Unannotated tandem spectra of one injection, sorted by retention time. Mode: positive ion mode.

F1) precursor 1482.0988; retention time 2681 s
mz = [678.5050, 679.5214, 692.6318, 693.5873, 804.6143, 805.5947, 806.4679, 818.6412, 819.7185, 862.5563, 988.6986, 1424.0504]
y = [0.549, 0.427, 0.073, 0.066, 0.724, 1.000, 0.040, 0.067, 0.108, 0.034, 0.055, 0.062]

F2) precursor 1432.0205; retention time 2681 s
mz = [678.5195, 679.5560, 680.6053, 692.6097, 693.5918, 752.6705, 753.6313, 754.5459, 768.6392, 861.6726, 937.7214, 1372.9714]
y = [0.895, 0.112, 0.058, 0.135, 0.031, 0.080, 0.165, 1.000, 0.159, 0.062, 0.058, 0.068]

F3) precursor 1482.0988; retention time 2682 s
mz = [678.4935, 692.5013, 804.5839, 818.6307, 861.5649, 987.7544, 1423.0897]
y = [0.611, 0.078, 1.000, 0.112, 0.042, 0.047, 0.038]

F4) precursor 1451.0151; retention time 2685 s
mz = [495.5455, 496.5438, 641.6721, 678.5840, 679.5942, 680.4701, 693.6598, 755.6716, 772.5601, 773.5273, 774.6769, 786.8760, 787.7686, 955.6113, 1111.9919, 1199.0828, 1320.5000, 1392.0565]
y = [0.057, 0.061, 0.049, 0.271, 0.519, 0.036, 0.050, 0.071, 1.000, 0.487, 0.036, 0.033, 0.183, 0.049, 0.127, 0.162, 0.067, 0.140]

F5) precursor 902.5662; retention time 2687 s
mz = [276.8750, 456.3098, 520.5047, 561.3224, 576.5945, 603.4133, 604.4184, 642.6474, 678.5398, 679.6829, 700.6102, 717.7971, 748.6226, 801.4712, 842.5709, 843.6130, 883.4890, 884.6401]
y = [0.136, 0.209, 0.202, 0.154, 0.150, 0.361, 0.200, 0.350, 0.163, 0.684, 0.160, 0.203, 0.146, 0.150, 0.742, 0.388, 0.146, 1.000]

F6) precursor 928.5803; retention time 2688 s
mz = [434.0370, 450.2572, 478.4311, 554.3479, 591.5513, 609.5354, 628.7257, 668.5428, 680.8375, 699.3665, 700.4269, 734.7097, 783.5312, 869.7826, 883.6115, 894.2407, 910.6874, 912.1412]
y = [0.298, 0.705, 0.198, 0.218, 0.209, 0.249, 0.286, 0.248, 0.202, 0.237, 1.000, 0.422, 0.518, 0.347, 0.250, 0.229, 0.803, 0.242]

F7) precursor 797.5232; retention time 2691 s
mz = [171.1148, 184.0719, 185.0752, 195.0010, 199.1472, 295.2397, 313.2504, 313.2721, 329.2461, 339.2880, 369.2760, 387.2868, 625.5142]
y = [0.033, 1.000, 0.119, 0.040, 0.035, 0.083, 0.266, 0.246, 0.032, 0.031, 0.442, 0.081, 0.279]

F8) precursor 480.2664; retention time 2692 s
mz = [183.9885, 237.1016, 238.0619, 239.0914, 298.9809, 371.1620, 371.9919, 373.0997, 418.2113, 420.7058, 421.3591, 422.3461, 429.2924, 434.3918, 435.4704, 445.4536, 462.3054, 463.3103]
y = [1.000, 0.344, 0.131, 0.440, 0.183, 0.111, 0.142, 0.520, 0.098, 0.087, 0.104, 0.090, 0.099, 0.156, 0.288, 0.170, 0.924, 0.263]

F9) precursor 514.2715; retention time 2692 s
mz = [104.1063, 184.0717, 194.9671, 254.0758, 268.1695, 424.8297, 444.3896, 504.9036, 514.2745]
y = [0.136, 1.000, 0.039, 0.042, 0.045, 0.039, 0.039, 0.041, 0.231]

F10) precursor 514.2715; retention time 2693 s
mz = [196.2190, 241.1276, 269.3278, 319.9527, 325.2536, 327.3175, 361.3208, 389.4402, 423.3409, 454.5528, 455.2946, 459.4175, 460.3365, 469.2408, 478.2738, 495.2779, 496.4262, 497.3970]
y = [0.095, 0.118, 0.164, 0.197, 0.156, 0.094, 0.200, 0.108, 0.100, 0.348, 0.205, 0.127, 0.240, 0.149, 0.090, 0.090, 1.000, 0.781]

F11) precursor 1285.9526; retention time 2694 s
mz = [104.1064, 184.0718, 590.4504, 608.4604, 678.5009]
y = [0.127, 1.000, 0.030, 0.131, 0.036]

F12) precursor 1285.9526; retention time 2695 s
mz = [590.4680, 608.4888, 622.5170, 678.5262, 692.5350, 781.6350, 791.6210]
y = [0.114, 0.537, 0.088, 1.000, 0.082, 0.421, 0.030]

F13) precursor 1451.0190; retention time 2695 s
mz = [678.6216, 679.5327, 680.5443, 681.5339, 755.6381, 756.6444, 772.6630, 773.5764, 774.6432, 775.5804, 788.4531, 789.6052, 861.6863, 955.7605, 957.8885, 961.5732, 1113.6329, 1394.1344]
y = [0.731, 0.099, 0.291, 0.104, 0.090, 0.169, 0.147, 0.176, 1.000, 0.812, 0.101, 0.181, 0.171, 0.087, 0.137, 0.093, 0.190, 0.103]

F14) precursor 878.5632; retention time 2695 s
mz = [184.0717, 284.3394, 575.7473, 577.4231, 605.7480, 650.1699, 678.4113, 679.6615, 693.5652, 694.7196, 700.6997, 702.5211, 719.7999, 791.5859, 818.6460, 819.7269, 860.6976, 861.7859]
y = [0.310, 0.203, 0.239, 0.227, 0.220, 0.298, 0.252, 0.309, 0.730, 0.203, 0.495, 0.198, 0.211, 0.253, 0.283, 0.660, 1.000, 0.297]

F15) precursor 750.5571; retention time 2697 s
mz = [183.9846, 478.2939, 496.3180, 524.3604, 691.3575, 732.5048]
y = [0.218, 0.114, 1.000, 0.045, 0.088, 0.062]

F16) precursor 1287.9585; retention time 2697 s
mz = [104.1064, 124.9990, 184.0719, 185.0755, 608.4604, 609.4639, 610.4666]
y = [0.129, 0.031, 1.000, 0.130, 0.050, 0.070, 0.033]

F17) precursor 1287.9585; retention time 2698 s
mz = [590.5539, 591.4953, 592.4763, 608.4655, 609.5187, 610.5045, 622.4930, 623.5531, 624.4771, 678.5176, 679.5515, 680.5312, 693.6778, 781.6252, 782.6401, 783.6957, 792.5819, 1228.9819]
y = [0.067, 0.111, 0.059, 0.369, 0.520, 0.321, 0.044, 0.085, 0.044, 0.514, 1.000, 0.667, 0.087, 0.158, 0.355, 0.316, 0.039, 0.053]

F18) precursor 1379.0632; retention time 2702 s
mz = [517.4545, 641.4270, 642.4976, 678.5108, 679.1914, 683.6288, 692.5647, 700.5246, 701.5513, 715.5623, 861.5618]
y = [0.047, 0.078, 0.042, 0.763, 0.032, 0.033, 0.146, 0.418, 0.980, 0.036, 1.000]

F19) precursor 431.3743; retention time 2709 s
mz = [163.0763, 164.0923, 165.0272, 166.0380, 167.0229, 176.0549, 177.0699, 205.0774, 206.0435, 207.0537, 220.1754, 234.1167, 320.9149, 402.3323, 403.3346, 412.3889, 413.3505, 431.3797]
y = [0.159, 0.193, 1.000, 0.974, 0.393, 0.069, 0.079, 0.174, 0.245, 0.151, 0.083, 0.080, 0.122, 0.167, 0.385, 0.089, 0.583, 0.136]

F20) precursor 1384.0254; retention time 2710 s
mz = [678.5415, 679.5219, 680.5389, 681.5997, 692.5212, 702.6129, 703.6536, 704.6160, 705.6799, 706.5681, 720.5496, 861.6729, 862.5966, 863.6472, 864.6820, 865.5741, 889.5122, 1325.0125]
y = [0.874, 0.131, 0.095, 0.064, 0.116, 0.036, 0.080, 0.079, 0.086, 1.000, 0.134, 0.087, 0.051, 0.061, 0.117, 0.079, 0.054, 0.056]

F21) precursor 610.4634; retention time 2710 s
mz = [183.9569, 184.9661, 355.0096, 591.5212, 592.4406, 593.1879]
y = [0.125, 0.047, 0.152, 0.067, 1.000, 0.049]

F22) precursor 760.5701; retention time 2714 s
mz = [184.0103, 266.0750, 422.2031, 450.2877, 478.2855, 495.4167, 504.2813, 532.2989, 575.4896, 576.1243, 619.4739, 700.5079, 701.4158, 742.5747]
y = [0.908, 0.032, 0.119, 0.295, 0.055, 0.047, 0.060, 0.110, 1.000, 0.061, 0.149, 0.319, 0.033, 0.042]

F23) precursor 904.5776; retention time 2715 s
mz = [444.2643, 544.4519, 584.5110, 599.6293, 605.6902, 627.7040, 649.4338, 656.4403, 678.7520, 679.6503, 700.5546, 719.5841, 764.6356, 786.5602, 843.7849, 874.7812, 886.6859, 887.7369]
y = [0.226, 0.248, 0.226, 0.257, 0.406, 0.309, 0.206, 0.261, 0.432, 1.000, 0.859, 0.266, 0.361, 0.229, 0.219, 0.261, 0.845, 0.245]

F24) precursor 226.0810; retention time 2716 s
mz = [167.0093, 167.1540, 184.0714, 226.0822]
y = [0.068, 0.076, 0.156, 1.000]

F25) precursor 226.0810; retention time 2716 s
mz = [70.0541, 94.0146, 98.0217, 108.9563, 128.0191, 141.1228, 152.1245, 153.1579, 166.1416, 167.0550, 168.2198, 169.0572, 184.0310, 190.1380, 191.1613, 198.1119, 208.1873, 209.1432]
y = [0.044, 0.043, 0.105, 0.112, 0.043, 0.042, 0.141, 0.341, 0.438, 0.050, 0.043, 0.280, 0.388, 0.046, 0.215, 0.054, 1.000, 0.233]

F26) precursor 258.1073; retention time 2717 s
mz = [100.1220, 104.0926, 122.1629, 140.0598, 152.9980, 167.0526, 184.9597, 198.1554, 205.1453, 232.1574, 239.9648, 241.0895]
y = [0.128, 1.000, 0.076, 0.049, 0.035, 0.048, 0.050, 0.445, 0.127, 0.032, 0.282, 0.746]

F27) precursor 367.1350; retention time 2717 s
mz = [100.0535, 104.1064, 114.1124, 135.1151, 171.1775, 184.0719, 193.1151, 291.0395, 332.3341, 350.3436]
y = [0.082, 0.365, 0.085, 0.144, 0.088, 1.000, 0.078, 0.091, 0.098, 0.084]

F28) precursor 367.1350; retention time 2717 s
mz = [104.0826, 135.0757, 153.1911, 184.0784, 198.2493, 227.2104, 241.2797, 255.2338, 268.3282, 275.1715, 296.3072, 301.2773, 307.0528, 331.3250, 332.3127, 335.2953, 349.3387, 350.3800]
y = [0.216, 0.100, 0.103, 0.135, 0.072, 0.064, 0.069, 0.077, 0.063, 0.071, 0.089, 0.086, 0.094, 0.302, 0.183, 0.138, 1.000, 0.774]

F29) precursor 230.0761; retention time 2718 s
mz = [141.0916, 170.1323, 172.0645, 177.2010, 184.0152, 186.1325, 188.1001, 212.0504, 213.1934]
y = [0.037, 0.141, 0.135, 0.041, 1.000, 0.090, 0.108, 0.270, 0.150]

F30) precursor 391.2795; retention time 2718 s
mz = [113.0719, 148.9444, 166.9828, 261.0065, 279.0656, 362.3119, 373.2896, 374.2840]
y = [0.270, 0.866, 0.203, 0.159, 1.000, 0.098, 0.107, 0.034]

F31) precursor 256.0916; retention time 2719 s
mz = [104.0894, 124.0931, 166.0359, 168.2063, 184.0825, 196.1978, 198.2410, 210.0728, 212.2371, 220.1863, 221.0629, 222.1348, 226.1152, 237.2713, 238.2366, 239.2066, 247.1537]
y = [1.000, 0.042, 0.054, 0.065, 0.336, 0.049, 0.037, 0.032, 0.043, 0.095, 0.048, 0.049, 0.134, 0.033, 0.716, 0.178, 0.092]

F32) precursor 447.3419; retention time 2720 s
mz = [85.0810, 99.1354, 141.0880, 148.9827, 289.0606, 307.1747]
y = [0.142, 0.117, 0.579, 0.037, 1.000, 0.162]

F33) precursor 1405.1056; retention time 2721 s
mz = [678.5714, 679.5815, 684.7558, 685.6595, 692.6261, 701.6026, 702.5264, 703.5765, 704.6435, 718.5659, 726.4897, 727.5043, 728.5214, 805.7012, 884.6331, 885.7070, 886.7122, 887.5891]
y = [0.151, 0.081, 0.043, 0.046, 0.047, 0.317, 0.994, 1.000, 0.454, 0.043, 0.047, 0.048, 0.199, 0.039, 0.187, 0.638, 0.634, 0.339]

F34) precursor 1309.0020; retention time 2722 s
mz = [590.4935, 608.4821, 622.5081, 701.5513, 702.3407, 791.5529, 804.6614]
y = [0.119, 0.447, 0.059, 1.000, 0.032, 0.577, 0.280]

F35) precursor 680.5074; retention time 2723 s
mz = [184.0720, 185.0756, 186.0762]
y = [1.000, 0.281, 0.129]

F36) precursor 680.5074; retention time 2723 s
mz = [184.0223, 185.0009, 186.0173]
y = [1.000, 0.345, 0.157]

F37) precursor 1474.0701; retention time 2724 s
mz = [678.5474, 680.6151, 692.6182, 701.5287, 702.5661, 726.4807, 772.6206, 773.6158, 794.5846, 795.5088, 796.6458, 955.6616, 956.6106, 1124.2020, 1142.8464, 1173.8138, 1399.9465, 1415.2737]
y = [0.236, 0.083, 0.159, 0.593, 0.769, 0.061, 0.609, 0.735, 0.127, 0.237, 1.000, 0.960, 0.624, 0.071, 0.068, 0.080, 0.084, 0.066]

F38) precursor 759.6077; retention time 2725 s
mz = [183.9910, 184.9541, 266.0052, 281.0436, 282.0999, 422.1821, 429.1061, 450.3818, 478.2821, 495.4889, 504.2020, 532.3751, 576.5381, 618.6210, 700.5146, 741.5900]
y = [1.000, 0.111, 0.033, 0.038, 0.032, 0.096, 0.032, 0.208, 0.057, 0.089, 0.109, 0.048, 0.032, 0.066, 0.381, 0.055]

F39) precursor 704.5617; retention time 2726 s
mz = [184.0721, 185.0756, 186.0763, 187.0798]
y = [1.000, 0.374, 0.294, 0.037]

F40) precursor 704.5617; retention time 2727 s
mz = [184.1501, 185.0354, 186.0288, 429.1158, 644.5194, 686.6395]
y = [1.000, 0.492, 0.655, 0.055, 0.140, 0.206]

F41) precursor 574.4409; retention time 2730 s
mz = [211.1271, 229.1269, 269.2841, 293.2448, 311.2242, 385.3525, 539.4466, 556.5435, 557.5173]
y = [0.044, 1.000, 0.050, 0.240, 0.247, 0.129, 0.128, 0.121, 0.716]

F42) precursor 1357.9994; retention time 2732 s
mz = [678.5328, 679.5340, 680.5327, 692.5564, 693.5661, 694.5317, 862.6450, 863.5917, 1298.9628]
y = [0.707, 1.000, 0.503, 0.087, 0.157, 0.072, 0.072, 0.035, 0.046]

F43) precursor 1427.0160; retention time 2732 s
mz = [678.5120, 679.5457, 692.8496, 693.6895, 701.6014, 724.5845, 725.6064, 726.5378, 727.6690, 748.6600, 749.6256, 762.5167, 763.6415, 861.7103, 909.5662, 932.7832, 1174.9651, 1368.0590]
y = [0.906, 0.609, 0.090, 0.078, 0.477, 0.284, 0.270, 0.721, 0.066, 0.674, 1.000, 0.083, 0.158, 0.122, 0.468, 0.077, 0.098, 0.112]

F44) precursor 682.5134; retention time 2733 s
mz = [124.9989, 184.0718, 185.0752, 186.0761, 187.0795]
y = [0.074, 1.000, 0.439, 0.520, 0.147]

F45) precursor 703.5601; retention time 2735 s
mz = [183.9934, 184.9921, 185.9762, 685.5406]
y = [1.000, 0.315, 0.123, 0.153]

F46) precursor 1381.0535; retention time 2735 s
mz = [678.5394, 679.5275, 680.6075, 692.6971, 693.5974, 694.6339, 701.5831, 702.6038, 703.5691, 716.6007, 861.5875, 862.5944, 863.5681]
y = [0.520, 0.728, 0.303, 0.058, 0.095, 0.040, 0.399, 0.688, 0.351, 0.037, 0.503, 1.000, 0.476]

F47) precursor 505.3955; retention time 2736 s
mz = [155.0093, 184.1769, 223.0478, 245.2558, 277.2635, 281.0936, 283.1991, 417.0782, 443.4155, 445.3677, 446.3807, 460.4243, 461.3582, 487.5017, 488.3354, 489.2156, 490.1195, 496.2948]
y = [0.183, 0.132, 0.192, 0.114, 0.116, 0.191, 0.281, 0.136, 0.178, 0.270, 0.160, 0.627, 0.098, 1.000, 0.331, 0.454, 0.272, 0.154]

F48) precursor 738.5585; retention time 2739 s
mz = [184.0414, 595.4802, 596.5209, 597.4652, 679.4778, 680.5214, 720.5289]
y = [0.125, 0.074, 0.113, 1.000, 0.065, 0.114, 0.056]

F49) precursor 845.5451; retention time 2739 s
mz = [184.0525, 559.4325, 585.5433, 659.5576, 660.6512, 673.5049, 827.6720]
y = [0.107, 0.080, 1.000, 0.031, 0.091, 0.129, 0.108]

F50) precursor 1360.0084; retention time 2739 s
mz = [98.9836, 124.9990, 184.0719, 185.0755, 186.0762]
y = [0.035, 0.088, 1.000, 0.237, 0.132]

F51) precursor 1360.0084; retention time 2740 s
mz = [678.4970, 679.5100, 680.5128, 681.5231, 682.5275, 692.5176, 693.5051, 694.5558, 695.5800, 696.6226, 863.5961, 864.5720, 1301.0277]
y = [0.274, 0.811, 1.000, 0.622, 0.181, 0.039, 0.111, 0.138, 0.080, 0.034, 0.053, 0.061, 0.038]

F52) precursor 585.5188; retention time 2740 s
mz = [131.0692, 157.0767, 159.1076, 185.1277, 187.0868, 199.1831, 201.1484, 203.1284, 225.2276, 263.3024, 269.1954, 271.1988, 281.2130, 287.2396, 299.2738, 353.3498, 567.4043, 568.3464]
y = [0.067, 0.064, 0.065, 0.065, 0.060, 0.056, 0.059, 0.276, 0.111, 0.056, 1.000, 0.088, 0.223, 0.205, 0.106, 0.102, 0.070, 0.063]

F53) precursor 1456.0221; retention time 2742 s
mz = [678.4805, 692.5714, 701.5331, 702.6337, 754.5206, 755.5269, 777.8983, 778.5477, 792.5845, 937.5814, 938.5999, 961.6682]
y = [0.702, 0.104, 0.065, 0.055, 0.099, 0.105, 0.059, 1.000, 0.135, 0.080, 0.126, 0.060]

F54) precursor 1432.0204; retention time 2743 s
mz = [678.4755, 679.3813, 692.5828, 754.5111, 768.5094, 861.5942, 937.6935, 1372.9828]
y = [0.644, 0.046, 0.080, 1.000, 0.121, 0.050, 0.056, 0.041]

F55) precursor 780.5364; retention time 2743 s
mz = [183.9962, 185.0047, 185.9915, 422.2112, 454.3746, 563.5377, 593.3809, 622.4236, 623.5499, 639.5322, 721.5161, 762.5045]
y = [1.000, 0.271, 0.102, 0.031, 0.030, 0.057, 0.073, 0.037, 0.037, 0.076, 0.058, 0.064]

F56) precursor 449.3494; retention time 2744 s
mz = [85.1026, 99.1065, 100.0752, 141.1103, 142.1145, 143.1290, 148.9282, 289.0732, 290.1495, 291.1390, 307.1704, 308.2914, 309.2406, 313.3087, 391.2037, 431.2824, 432.2347, 433.2562]
y = [0.208, 0.190, 0.086, 0.669, 0.517, 0.129, 0.073, 0.376, 0.970, 1.000, 0.071, 0.190, 0.228, 0.039, 0.119, 0.190, 0.040, 0.042]

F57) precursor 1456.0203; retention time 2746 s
mz = [678.5123, 679.5055, 680.4772, 692.5664, 693.5272, 694.5900, 704.2048, 755.6404, 778.5540, 779.5803, 780.5382, 792.5532, 793.5861, 794.6439, 939.7549, 940.6881, 963.5317, 1399.0935]
y = [0.507, 0.698, 0.373, 0.069, 0.105, 0.048, 0.051, 0.048, 0.503, 1.000, 0.710, 0.043, 0.091, 0.097, 0.061, 0.047, 0.054, 0.099]

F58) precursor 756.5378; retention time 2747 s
mz = [184.0074, 184.9594, 185.9924, 261.9645, 573.5518, 615.5518, 697.4423, 738.5103]
y = [1.000, 0.241, 0.079, 0.033, 0.035, 0.137, 0.176, 0.083]

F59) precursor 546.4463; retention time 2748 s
mz = [285.1984, 361.2952, 405.2307, 446.4424, 447.4247, 465.3513, 483.4081, 488.3742, 504.4490, 528.3689, 529.3609, 530.1792]
y = [0.049, 0.061, 0.030, 0.042, 1.000, 0.041, 0.030, 0.050, 0.047, 0.373, 0.196, 0.035]

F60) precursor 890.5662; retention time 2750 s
mz = [184.0354, 339.2430, 374.6638, 506.4263, 585.6796, 628.6381, 629.6713, 630.5145, 631.3883, 633.4467, 679.5591, 705.3760, 830.8307, 831.6550, 845.5686, 862.6222, 872.6808, 873.5449]
y = [0.182, 0.168, 0.177, 0.169, 1.000, 0.178, 0.179, 0.210, 0.217, 0.283, 0.192, 0.502, 0.137, 0.144, 0.276, 0.453, 0.832, 0.180]

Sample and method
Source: Mus musculus
Method: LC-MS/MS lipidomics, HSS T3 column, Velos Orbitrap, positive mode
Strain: C57BL/6J
Material: lung
Project: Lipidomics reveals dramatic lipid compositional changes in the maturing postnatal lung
